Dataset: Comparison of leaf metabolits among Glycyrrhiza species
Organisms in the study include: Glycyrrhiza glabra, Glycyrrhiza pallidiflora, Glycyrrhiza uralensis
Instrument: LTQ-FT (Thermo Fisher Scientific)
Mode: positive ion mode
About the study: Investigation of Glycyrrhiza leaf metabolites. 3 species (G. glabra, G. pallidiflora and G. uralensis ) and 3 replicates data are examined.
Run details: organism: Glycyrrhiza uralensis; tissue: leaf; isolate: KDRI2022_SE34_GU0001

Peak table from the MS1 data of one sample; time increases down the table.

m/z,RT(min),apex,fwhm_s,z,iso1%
698.276,38.43,3.3e4,22,1,51
688.291,38.43,2.5e4,7,-,-
717.077,38.43,2.2e4,11,-,-
700.291,38.45,9.0e4,9,1,46
302.042,38.45,7.8e4,12,1,16
569.294,38.45,5.3e4,9,-,-
514.582,38.45,1.9e4,9,-,-
498.286,38.47,4.4e4,7,-,-
655.107,38.47,4.3e4,9,-,-
925.342,38.47,4.3e4,12,-,-
555.148,38.47,3.4e4,9,-,-
633.125,38.47,3.2e4,9,-,-
564.338,38.47,2.4e4,7,-,-
810.130,38.47,1.9e4,7,2,136
271.188,38.49,2.9e4,13,-,-
351.144,38.49,2.7e4,4,-,-
533.146,38.49,2.1e4,8,-,-
359.077,38.54,6.0e4,11,-,-
317.054,38.54,4.5e4,4,-,-
377.066,38.54,3.5e4,13,2,29
533.130,38.54,2.6e4,8,-,-
926.345,38.54,2.3e4,17,-,-
351.155,38.54,1.9e4,7,-,-
724.289,38.54,1.5e4,7,-,-
271.188,38.56,2.2e4,16,-,-
466.281,38.56,1.5e4,6,-,-
746.367,38.59,2.1e4,14,-,-
695.326,38.61,5.0e4,10,1,32
1078.539,38.61,1.7e4,10,1,64
850.445,38.63,3.6e4,11,-,-
690.371,38.63,3.5e4,10,1,45
855.401,38.63,3.4e4,12,1,73
815.408,38.63,2.4e4,11,1,42
655.334,38.63,1.9e4,20,-,-
436.285,38.65,4.6e4,7,1,29
859.395,38.65,4.3e4,14,1,50
854.440,38.68,6.4e4,14,1,45
865.424,38.68,3.2e4,7,1,47
819.403,38.68,2.2e4,13,-,-
569.294,38.70,6.4e4,9,1,26
564.339,38.70,4.1e4,10,1,31
378.025,38.70,3.6e4,92,-,-
420.223,38.70,1.5e4,10,-,-
756.403,38.72,6.5e4,15,1,34
761.359,38.74,5.2e4,13,1,40
1119.729,38.74,2.0e4,59,-,-
308.001,38.77,5.9e4,69,-,-
1125.688,38.77,5.0e4,161,-,-
309.998,38.77,4.9e4,37,-,-
466.296,38.77,3.4e4,8,1,34
1097.519,38.77,2.4e4,7,-,-
639.339,38.77,2.3e4,16,-,-
311.995,38.77,2.3e4,64,-,-
355.118,38.77,1.8e4,12,-,-
691.355,38.80,8.2e4,9,1,31
724.363,38.80,7.6e4,10,1,41
729.318,38.80,7.1e4,10,1,32
689.339,38.80,6.1e4,10,1,31
823.367,38.80,5.1e4,10,1,55
653.318,38.80,4.8e4,9,1,30
617.318,38.80,4.4e4,20,-,-
673.344,38.80,4.3e4,9,1,45
373.152,38.80,4.0e4,10,2,27
713.337,38.80,4.0e4,13,-,-
671.298,38.80,3.5e4,9,1,24
527.286,38.80,3.1e4,10,-,-
823.436,38.80,2.6e4,7,1,46
509.275,38.80,2.5e4,9,-,-
808.426,38.80,2.4e4,14,-,-
813.410,38.80,1.9e4,14,1,49
808.455,38.80,1.8e4,14,1,44
455.265,38.80,1.7e4,9,-,-
362.185,38.80,1.5e4,7,-,-
840.439,38.83,5.7e4,9,1,52
823.396,38.83,3.8e4,10,-,-
845.394,38.83,3.5e4,8,1,52
1083.540,38.83,2.8e4,7,-,-
599.307,38.83,2.7e4,10,-,-
813.381,38.83,2.3e4,14,1,65
737.412,38.83,1.9e4,10,-,-
773.434,38.83,1.7e4,13,-,-
755.423,38.83,1.6e4,12,1,60
236.184,38.86,3.4e4,7,-,-
897.521,38.86,2.5e4,11,-,-
453.337,38.86,2.2e4,10,-,-
583.312,38.86,1.9e4,13,-,-
637.323,38.86,1.6e4,17,-,-
1118.726,38.89,3.1e4,60,-,-
661.252,38.89,2.7e4,18,1,43
380.033,38.91,8.4e4,48,-,-
373.128,38.94,5.5e4,6,1,31
652.355,38.99,6.6e4,10,1,28
450.301,38.99,6.2e4,8,1,26
692.386,38.99,6.2e4,10,1,37
657.310,38.99,5.9e4,10,1,47
377.042,38.99,4.6e4,21,-,-
697.342,38.99,4.2e4,10,1,56
871.396,38.99,2.6e4,13,1,56
605.188,38.99,1.8e4,7,-,-
657.349,39.01,4.0e4,10,1,44
397.201,39.01,1.9e4,11,-,-
482.291,39.01,1.8e4,10,-,-
438.228,39.01,1.5e4,7,-,-
866.441,39.03,2.9e4,13,1,45
450.250,39.03,2.3e4,7,1,33
811.404,39.03,1.7e4,8,-,-
955.490,39.03,1.7e4,14,1,45
540.613,39.05,2.9e4,36,-,-
611.288,39.05,2.2e4,243,-,-
842.492,39.05,1.9e4,15,-,-
729.369,39.05,1.5e4,10,-,-
308.001,39.08,6.2e4,21,-,-
376.028,39.08,3.6e4,61,-,-
811.922,39.08,2.2e4,57,-,-
724.413,39.08,1.5e4,10,-,-
761.359,39.10,4.1e4,17,-,-
756.403,39.10,3.3e4,17,1,42
315.159,39.10,1.9e4,7,-,-
387.108,39.13,3.7e4,10,1,19
464.265,39.13,1.8e4,7,-,-
645.293,39.15,2.4e4,8,-,-
580.334,39.17,7.3e4,11,1,33
585.289,39.17,7.3e4,8,1,27
711.321,39.17,2.9e4,11,1,35
706.366,39.17,2.4e4,25,1,37
535.182,39.20,9.1e4,8,1,24
557.164,39.20,7.0e4,8,1,31
377.042,39.20,3.9e4,19,-,-
563.307,39.20,1.7e4,10,-,-
447.251,39.20,1.6e4,35,-,-
586.323,39.22,2.0e4,8,-,-
591.278,39.22,1.8e4,10,-,-
551.286,39.22,1.5e4,7,-,-
610.259,39.24,1.9e4,156,-,-
236.184,39.29,3.3e4,12,-,-
469.354,39.29,3.0e4,66,-,-
432.239,39.29,2.9e4,10,-,-
856.508,39.29,1.7e4,29,-,-
378.025,39.31,3.4e4,51,-,-
415.212,39.31,2.6e4,8,1,35
872.503,39.31,1.9e4,17,1,60
520.324,39.33,5.7e4,7,1,37
824.466,39.33,4.6e4,17,1,40
829.421,39.33,3.9e4,17,-,-
810.874,39.45,2.7e4,63,-,-
810.902,39.45,2.5e4,67,-,-
380.033,39.47,8.8e4,124,-,-
713.337,39.47,6.2e4,8,1,39
708.381,39.47,5.9e4,8,1,49
1059.540,39.47,5.7e4,8,1,60
309.998,39.47,4.3e4,32,-,-
377.042,39.47,3.5e4,10,-,-
609.328,39.47,2.4e4,10,1,33
673.344,39.47,2.4e4,8,1,41
667.301,39.47,1.7e4,10,-,-
373.128,39.50,6.2e4,14,1,33
941.474,39.50,5.0e4,22,1,50
936.519,39.50,4.8e4,21,1,67
627.339,39.50,4.1e4,10,1,41
901.482,39.50,2.1e4,11,-,-
619.204,39.50,2.1e4,7,-,-
271.188,39.50,1.8e4,24,-,-
357.170,39.52,2.3e4,7,-,-
376.035,39.52,2.2e4,11,-,-
957.469,39.52,2.0e4,26,-,-
401.124,39.54,3.4e4,10,-,-
450.264,39.54,2.9e4,7,-,-
236.185,39.54,2.2e4,7,-,-
495.227,39.54,1.8e4,5,-,-
311.995,39.54,1.7e4,8,-,-
377.042,39.56,3.8e4,8,-,-
665.301,39.56,1.7e4,10,-,-
399.217,39.61,8.5e4,7,1,24
761.407,39.61,7.1e4,7,1,46
797.428,39.61,5.8e4,8,1,68
814.409,39.61,5.2e4,8,1,46
814.438,39.61,3.8e4,10,1,65
617.296,39.61,3.6e4,8,2,99
271.060,39.61,3.1e4,7,-,-
819.365,39.61,2.6e4,8,-,-
651.227,39.61,2.3e4,11,-,-
1007.493,39.61,2.1e4,8,1,70
797.385,39.61,1.9e4,10,-,-
819.394,39.61,1.9e4,8,-,-
271.188,39.61,1.9e4,60,-,-
359.744,39.61,1.8e4,12,-,-
534.339,39.63,5.9e4,8,1,47
325.144,39.63,4.5e4,8,-,-
951.461,39.63,4.3e4,8,1,59
357.170,39.63,4.3e4,10,1,19
381.200,39.63,4.0e4,8,-,-
646.271,39.63,3.7e4,10,1,37
779.418,39.63,2.6e4,7,-,-
1009.521,39.63,2.5e4,11,2,101
772.408,39.63,2.1e4,8,-,-
399.206,39.63,1.6e4,8,-,-
381.188,39.63,1.6e4,11,-,-
464.265,39.68,2.4e4,10,-,-
373.128,39.70,7.0e4,6,-,-
377.042,39.73,3.1e4,6,1,16
323.128,39.75,4.8e4,12,1,26
1045.561,39.75,4.4e4,7,1,43
383.139,39.77,1.8e4,10,-,-
1009.435,39.80,1.7e4,8,-,-
957.447,39.82,5.1e4,13,1,60
395.186,39.82,2.2e4,12,-,-
979.490,39.85,5.9e4,11,1,64
387.107,39.85,3.5e4,9,-,-
371.113,39.85,2.4e4,13,-,-
357.170,39.88,3.0e4,8,-,-
562.301,39.88,1.9e4,11,-,-
387.108,39.90,7.0e4,7,1,24
377.042,39.90,3.6e4,23,-,-
959.474,39.90,1.9e4,17,-,-
899.466,39.90,1.7e4,21,-,-
301.071,39.93,5.5e4,6,-,-
917.477,39.93,2.0e4,22,1,52
909.442,39.95,5.5e4,10,1,60
432.239,39.95,1.5e4,22,1,35
675.236,39.97,3.1e4,9,1,30
952.453,39.97,2.5e4,17,1,51
301.064,39.97,2.1e4,9,-,-
415.212,39.97,2.1e4,7,-,-
317.065,40.00,3.6e4,4,-,-
315.152,40.00,3.2e4,7,-,-
957.408,40.00,2.6e4,21,1,51
397.201,40.02,1.9e4,11,-,-
648.285,40.02,1.9e4,6,-,-
259.097,40.02,1.8e4,9,-,-
683.326,40.04,2.0e4,14,-,-
678.371,40.04,1.9e4,11,-,-
952.492,40.04,1.7e4,14,1,57
653.312,40.07,7.6e4,7,1,36
309.998,40.07,4.8e4,43,-,-
317.059,40.07,2.6e4,10,-,-
989.495,40.07,1.7e4,10,-,-
339.159,40.07,1.7e4,6,-,-
373.128,40.09,5.7e4,7,1,20
965.511,40.09,3.6e4,10,1,63
381.207,40.09,3.0e4,11,-,-
943.469,40.11,3.4e4,10,1,58
810.401,40.11,2.6e4,82,2,102
355.118,40.11,1.5e4,10,-,-
509.236,40.14,3.2e4,10,-,-
316.285,40.14,2.9e4,8,-,-
487.254,40.14,2.7e4,11,-,-
540.613,40.14,2.4e4,61,-,-
505.208,40.14,2.1e4,8,-,-
504.281,40.16,5.1e4,10,1,25
378.025,40.16,3.3e4,14,-,-
692.386,40.16,2.4e4,7,-,-
697.342,40.16,2.2e4,8,-,-
675.360,40.16,1.7e4,7,1,66
623.344,40.21,5.4e4,18,1,38
641.354,40.21,2.0e4,21,-,-
681.315,40.21,1.7e4,20,1,36
935.465,40.23,3.9e4,8,1,47
297.149,40.23,3.0e4,7,-,-
681.347,40.25,8.9e4,20,1,34
957.508,40.25,3.4e4,8,1,46
379.039,40.25,3.3e4,40,-,-
810.372,40.25,3.0e4,164,-,-
301.071,40.25,3.0e4,6,-,-
236.185,40.25,2.6e4,10,-,-
351.253,40.25,2.3e4,11,-,-
609.272,40.25,2.1e4,127,-,-
553.310,40.25,2.1e4,11,-,-
495.296,40.25,2.0e4,10,-,-
548.344,40.28,8.6e4,10,1,21
676.392,40.28,6.8e4,20,1,44
387.108,40.30,7.8e4,11,1,20
301.071,40.30,6.3e4,7,1,19
401.123,40.30,5.6e4,6,-,-
555.224,40.30,2.3e4,11,-,-
311.995,40.30,1.9e4,56,-,-
577.205,40.30,1.8e4,10,-,-
973.465,40.33,8.6e4,13,1,56
376.028,40.33,4.0e4,90,1,24
1123.595,40.33,1.9e4,43,1,74
713.373,40.33,1.7e4,16,-,-
235.177,40.35,6.0e4,29,-,-
371.113,40.35,3.6e4,10,-,-
968.446,40.35,2.7e4,11,1,47
1057.558,40.35,2.4e4,17,1,55
973.401,40.35,1.9e4,10,1,49
856.507,40.37,2.7e4,18,1,36
540.947,40.37,2.4e4,17,-,-
1052.603,40.37,2.3e4,18,1,71
401.112,40.37,2.0e4,8,-,-
1015.550,40.37,1.8e4,7,-,-
469.354,40.39,2.6e4,40,-,-
811.921,40.39,1.9e4,53,-,-
357.169,40.44,2.6e4,6,-,-
847.411,40.47,2.7e4,10,1,55
825.413,40.47,2.5e4,9,1,28
825.382,40.49,3.4e4,9,1,35
357.170,40.51,6.2e4,6,-,-
609.256,40.51,3.7e4,170,-,-
378.025,40.51,3.5e4,47,-,-
339.159,40.51,2.4e4,6,-,-
822.450,40.51,1.8e4,22,-,-
504.348,40.54,2.4e4,7,-,-
378.031,40.54,1.5e4,12,-,-
371.103,40.58,3.3e4,8,-,-
567.278,40.58,1.7e4,8,-,-
688.380,40.58,1.6e4,9,-,-
939.357,40.61,3.3e4,11,-,-
416.244,40.61,1.8e4,10,-,-
653.354,40.65,7.6e4,13,1,47
316.058,40.65,3.3e4,7,-,-
693.314,40.67,2.6e4,13,1,32
688.360,40.67,2.1e4,12,1,29
923.353,40.67,1.9e4,8,-,-
693.335,40.67,1.9e4,13,-,-
376.028,40.69,3.1e4,9,-,-
331.068,40.72,2.2e4,9,-,-
529.302,40.72,2.1e4,17,-,-
373.129,40.72,1.9e4,5,-,-
357.170,40.74,2.2e4,5,-,-
315.152,40.76,8.9e4,11,1,18
913.519,40.76,7.8e4,9,1,56
713.261,40.76,6.2e4,9,1,49
935.500,40.76,2.3e4,7,-,-
653.283,40.76,2.3e4,9,-,-
913.461,40.76,1.7e4,7,-,-
259.097,40.76,1.6e4,5,-,-
534.359,40.78,9.6e4,9,1,40
609.271,40.78,1.9e4,23,-,-
271.188,40.78,1.5e4,30,-,-
648.286,40.80,4.7e4,7,2,74
401.112,40.80,3.8e4,8,-,-
377.042,40.80,3.7e4,25,-,-
383.113,40.80,3.4e4,8,-,-
491.209,40.80,3.4e4,7,-,-
725.373,40.80,2.5e4,15,-,-
697.329,40.80,1.7e4,11,-,-
779.421,40.83,5.5e4,11,1,30
551.284,40.83,4.3e4,8,1,39
639.339,40.83,3.1e4,19,-,-
381.206,40.83,2.7e4,11,1,34
646.339,40.83,2.4e4,5,-,-
697.308,40.83,1.9e4,17,-,-
811.923,40.83,1.7e4,29,-,-
774.466,40.85,2.9e4,13,-,-
811.377,40.85,2.0e4,8,-,-
692.354,40.85,1.9e4,17,-,-
926.483,40.90,3.3e4,17,1,24
415.212,40.90,3.2e4,7,1,44
283.060,40.90,1.8e4,6,-,-
313.144,40.90,1.6e4,9,-,-
329.139,40.92,8.6e4,6,1,25
811.449,40.92,6.8e4,10,1,39
657.349,40.92,2.6e4,19,1,44
535.289,40.92,2.2e4,9,-,-
530.333,40.92,1.8e4,6,-,-
329.131,40.95,1.9e4,9,1,31
397.190,40.95,1.7e4,10,1,27
829.418,40.95,1.6e4,7,-,-
437.194,40.97,2.1e4,10,-,-
1023.488,40.97,1.8e4,7,1,59
950.499,40.97,1.5e4,18,-,-
713.261,40.99,3.4e4,12,-,-
885.487,40.99,1.8e4,13,1,43
920.525,41.02,6.9e4,18,1,51
925.480,41.04,7.2e4,18,-,-
867.477,41.04,2.3e4,13,1,54
543.369,41.04,1.9e4,14,-,-
309.998,41.06,4.7e4,47,1,16
793.437,41.06,4.0e4,15,1,58
399.206,41.06,2.4e4,7,-,-
825.429,41.06,1.8e4,7,-,-
1119.730,41.06,1.7e4,18,1,39
540.947,41.06,1.6e4,24,-,-
788.481,41.09,3.3e4,18,1,41
709.307,41.09,1.7e4,11,1,40
343.154,41.09,1.7e4,7,-,-
400.220,41.11,5.0e4,14,-,-
669.349,41.11,4.0e4,12,-,-
780.424,41.11,2.1e4,15,-,-
901.482,41.11,2.1e4,18,-,-
609.271,41.11,2.0e4,28,-,-
651.339,41.11,1.7e4,8,-,-
469.354,41.11,1.6e4,19,-,-
1084.043,41.15,2.2e4,11,-,-
775.469,41.15,1.8e4,14,-,-
1105.523,41.19,6.9e4,14,1,69
937.482,41.19,4.8e4,10,1,62
269.076,41.19,3.1e4,10,-,-
376.028,41.19,3.1e4,77,1,29
541.771,41.19,2.2e4,10,-,-
541.749,41.19,2.1e4,11,2,49
851.407,41.19,1.7e4,12,-,-
269.078,41.19,1.6e4,10,-,-
381.207,41.27,8.7e4,15,1,29
373.119,41.27,7.1e4,9,1,18
317.066,41.27,3.7e4,9,-,-
325.144,41.27,1.6e4,10,-,-
814.455,41.30,6.1e4,10,1,54
399.206,41.30,6.1e4,13,1,27
938.524,41.30,2.7e4,21,-,-
